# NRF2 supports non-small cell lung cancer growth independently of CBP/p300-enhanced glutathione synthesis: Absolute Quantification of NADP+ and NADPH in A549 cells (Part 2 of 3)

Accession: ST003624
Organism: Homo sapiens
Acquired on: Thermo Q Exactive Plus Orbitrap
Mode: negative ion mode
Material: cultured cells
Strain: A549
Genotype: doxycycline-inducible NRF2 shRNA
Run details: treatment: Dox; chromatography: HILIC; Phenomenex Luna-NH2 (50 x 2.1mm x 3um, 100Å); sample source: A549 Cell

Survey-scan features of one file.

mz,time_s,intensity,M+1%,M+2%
649.990,33,1.0e6,41,-
151.062,33,9.7e5,-,-
567.987,33,9.7e5,-,-
411.991,33,8.4e5,-,-
649.032,33,7.9e5,-,-
638.009,33,7.6e5,-,-
611.276,33,7.3e5,-,-
101.025,33,6.1e5,-,-
370.011,33,6.0e5,-,-
693.281,33,5.5e5,-,-
309.281,33,5.4e5,-,-
155.033,33,5.3e5,-,-
88.564,33,4.7e5,-,-
119.035,33,4.2e5,-,-
785.517,33,3.9e5,-,-
71.031,33,3.5e5,-,-
401.041,33,2.5e5,-,-
792.484,33,2.4e5,-,-
72.073,33,2.1e5,-,-
604.015,34,1.6e6,38,-
831.035,34,9.9e5,-,-
891.026,34,9.4e5,-,-
674.037,34,7.4e5,50,-
750.981,34,7.3e5,-,-
73.030,34,6.7e5,-,-
307.264,34,4.5e5,-,-
843.520,34,3.9e5,-,-
447.037,34,3.4e5,-,-
295.264,34,2.7e5,-,-
447.271,34,1.9e6,21,-
657.499,34,1.3e6,-,-
679.011,34,1.3e6,-,-
645.520,34,1.2e6,51,-
89.025,34,1.0e6,-,-
575.497,34,8.5e5,-,-
527.258,34,7.3e5,-,-
810.027,34,6.5e5,-,-
563.014,34,6.3e5,-,-
85.030,34,5.2e5,-,-
897.504,34,5.0e5,-,-
